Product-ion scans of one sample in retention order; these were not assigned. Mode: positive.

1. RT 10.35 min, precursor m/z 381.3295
mz_values = [95.0157, 113.0164, 129.0478, 131.0272, 145.0429, 147.0221, 347.2870, 363.3189, 365.2988, 381.3299];
intensity_values = [2, 1, 15, 3, 20, 2, 3, 7, 3, 100];

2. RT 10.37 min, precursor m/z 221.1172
mz_values = [137.0597, 161.0962, 165.0547, 175.1118, 179.1067, 203.1066, 221.1174];
intensity_values = [11, 100, 72, 23, 61, 20, 57];

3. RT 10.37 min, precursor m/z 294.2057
mz_values = [161.0962, 165.0547, 175.1118, 179.1067, 203.1067, 221.1174];
intensity_values = [36, 19, 10, 9, 41, 100];

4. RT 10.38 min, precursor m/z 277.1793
mz_values = [137.0599, 161.0962, 163.0753, 165.0547, 175.1119, 179.1069, 203.1067, 219.1383, 221.1174, 236.1724, 277.1797];
intensity_values = [4, 100, 7, 27, 27, 14, 75, 9, 64, 7, 16];

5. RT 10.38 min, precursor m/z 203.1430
mz_values = [119.0855, 157.1013, 161.0961, 161.1324, 170.1090, 185.1325, 203.1431];
intensity_values = [2, 6, 2, 2, 11, 28, 100];

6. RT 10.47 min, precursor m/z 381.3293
mz_values = [113.0165, 129.0479, 131.0268, 145.0428, 147.0222, 347.2890, 363.3198, 365.2992, 381.3298];
intensity_values = [2, 14, 2, 19, 1, 3, 6, 5, 100];

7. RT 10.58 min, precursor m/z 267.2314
mz_values = [81.0701, 83.0857, 85.1013, 95.0855, 97.1013, 98.9841, 107.0856, 109.1012, 113.0599, 123.0806, 179.1430, 235.1120, 249.2208, 267.2314];
intensity_values = [57, 47, 27, 91, 33, 49, 26, 76, 38, 74, 100, 45, 58, 93];

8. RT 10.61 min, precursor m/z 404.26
mz_values = [113.0598, 188.0889, 254.7835, 283.2623, 333.4138];
intensity_values = [100, 6, 7, 57, 7];

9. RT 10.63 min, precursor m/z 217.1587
mz_values = [80.9480, 119.0856, 133.1012, 143.0857, 157.1013, 159.1168, 161.0962, 170.1091, 171.1169, 173.1326, 175.1480, 184.1248, 199.1482, 217.1590];
intensity_values = [3, 2, 3, 2, 5, 3, 3, 3, 19, 3, 2, 3, 16, 100];

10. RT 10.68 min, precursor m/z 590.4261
mz_values = [85.1012, 87.0441, 89.0597, 121.0648, 133.0859, 147.0804, 149.0963, 165.0912, 177.1121, 247.2056, 291.2313, 447.2599, 447.3458, 573.3995];
intensity_values = [21, 14, 100, 26, 74, 14, 10, 21, 23, 27, 49, 10, 10, 19];

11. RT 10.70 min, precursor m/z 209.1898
mz_values = [81.0700, 85.1013, 93.0699, 95.0855, 97.0648, 97.1012, 107.0855, 109.1012, 111.0805, 113.0961, 121.1012, 135.1168, 191.1795, 209.1901];
intensity_values = [5, 27, 7, 54, 4, 4, 12, 5, 25, 30, 6, 4, 5, 100];

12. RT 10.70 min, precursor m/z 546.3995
mz_values = [85.1014, 87.0442, 89.0598, 121.0648, 133.0860, 149.0964, 165.0910, 177.1120, 209.1175, 247.2054, 291.2314, 335.2580, 403.2332, 529.3736];
intensity_values = [21, 11, 100, 38, 80, 13, 26, 16, 11, 23, 38, 11, 23, 28];

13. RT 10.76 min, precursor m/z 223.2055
mz_values = [81.0699, 83.0491, 83.0856, 93.0698, 95.0855, 97.0648, 107.0852, 111.0804, 121.1008, 125.0962, 139.1118, 149.0234, 153.1274, 223.2058];
intensity_values = [3, 5, 6, 3, 5, 5, 3, 11, 4, 8, 23, 3, 14, 100];

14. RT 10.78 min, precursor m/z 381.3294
mz_values = [113.0165, 129.0479, 131.0274, 145.0428, 147.0220, 347.2882, 363.3193, 365.2961, 381.3299];
intensity_values = [1, 13, 2, 20, 1, 3, 8, 4, 100];

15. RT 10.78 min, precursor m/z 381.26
mz_values = [95.0161, 129.0478, 131.0273, 145.0428, 147.0218, 347.2878, 363.3195, 365.2987, 381.2615];
intensity_values = [2, 37, 6, 50, 5, 8, 23, 11, 100];

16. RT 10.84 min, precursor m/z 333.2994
mz_values = [85.1012, 89.0598, 104.9680, 107.0706, 122.9787, 133.0860, 151.0966, 189.0914, 221.1178, 233.1537];
intensity_values = [100, 92, 10, 9, 8, 25, 69, 8, 7, 38];

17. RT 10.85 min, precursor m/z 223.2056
mz_values = [81.0700, 83.0492, 83.0856, 93.0698, 95.0855, 97.0648, 107.0855, 109.1012, 111.0804, 121.1011, 125.0961, 135.1167, 153.1273, 223.2057];
intensity_values = [2, 2, 4, 2, 3, 5, 4, 2, 4, 2, 19, 2, 10, 100];

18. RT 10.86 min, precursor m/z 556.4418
mz_values = [85.1013, 87.0442, 89.0598, 117.0910, 133.0859, 177.1118, 257.2472, 301.2731, 371.2285, 447.3466, 539.4169];
intensity_values = [19, 5, 100, 6, 62, 15, 11, 5, 6, 6, 10];

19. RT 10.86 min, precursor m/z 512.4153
mz_values = [85.1013, 89.0598, 117.0911, 133.0859, 177.1122, 257.2475, 301.2729, 327.2017, 447.3475, 495.3887];
intensity_values = [20, 100, 5, 57, 17, 7, 5, 9, 6, 13];

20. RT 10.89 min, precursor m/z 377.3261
mz_values = [81.0701, 85.1014, 89.0598, 95.0854, 107.0700, 133.0859, 151.0968, 177.1119, 195.1230, 331.2601, 377.3221];
intensity_values = [3, 30, 77, 3, 7, 31, 12, 5, 43, 10, 100];

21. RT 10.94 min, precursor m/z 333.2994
mz_values = [85.1013, 89.0598, 107.0705, 133.0860, 151.0966];
intensity_values = [38, 100, 4, 16, 60];

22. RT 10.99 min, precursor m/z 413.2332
mz_values = [98.0296, 115.0761, 177.1996, 188.9835, 214.9264, 242.0950, 283.0984, 301.1077, 310.7597, 347.7334, 408.9614, 413.2343];
intensity_values = [2, 3, 2, 12, 2, 25, 2, 48, 3, 2, 2, 100];

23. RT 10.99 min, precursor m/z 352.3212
mz_values = [81.0701, 83.0857, 95.0856, 97.1012, 107.0856, 109.1013, 121.1013, 123.1169, 135.1169, 137.1327, 141.1275, 317.2842, 335.2944, 352.3219];
intensity_values = [78, 21, 81, 14, 11, 52, 13, 24, 10, 11, 9, 17, 100, 23];

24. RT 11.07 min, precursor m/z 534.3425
mz_values = [209.1174, 237.1123, 293.1741, 461.2548, 517.3169];
intensity_values = [77, 100, 26, 29, 35];

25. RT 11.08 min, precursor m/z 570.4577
mz_values = [85.1013, 89.0598, 133.0860, 177.1122, 371.2274, 447.3481, 553.4339];
intensity_values = [18, 100, 59, 19, 8, 8, 9];

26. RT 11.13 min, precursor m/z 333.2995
mz_values = [85.1013, 89.0598, 107.0704, 133.0858, 151.0964];
intensity_values = [30, 100, 5, 17, 28];

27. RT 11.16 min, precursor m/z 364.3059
mz_values = [85.1014, 89.0598, 107.0704, 133.0861, 151.0967, 161.0809, 179.0918, 319.2841, 347.2789];
intensity_values = [25, 84, 7, 25, 100, 4, 14, 28, 4];

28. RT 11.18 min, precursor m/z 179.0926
mz_values = [95.0604, 120.0556, 137.0823, 179.0929];
intensity_values = [19, 6, 100, 20];

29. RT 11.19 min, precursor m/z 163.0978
mz_values = [81.0449, 82.0527, 95.0604, 97.0760, 98.0712, 99.0553, 121.0761, 122.0714, 123.0791, 136.0871, 140.0820, 163.0980];
intensity_values = [41, 41, 13, 7, 8, 4, 4, 100, 38, 34, 36, 94];

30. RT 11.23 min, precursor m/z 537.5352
mz_values = [281.2948, 282.2789, 299.3052, 537.5355];
intensity_values = [27, 100, 21, 7];

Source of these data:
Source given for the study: environmental samples
Instrument: Q Exactive
Preparation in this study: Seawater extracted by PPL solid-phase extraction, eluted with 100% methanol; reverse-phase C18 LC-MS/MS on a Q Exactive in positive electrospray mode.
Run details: extract: PPL solid-phase extraction, methanol elution; method: C18 reverse phase, positive ESI, Q Exactive; material: seawater dissolved organic matter; latitude and longitude as deposited: 34.85 N, 121.41 W
Title: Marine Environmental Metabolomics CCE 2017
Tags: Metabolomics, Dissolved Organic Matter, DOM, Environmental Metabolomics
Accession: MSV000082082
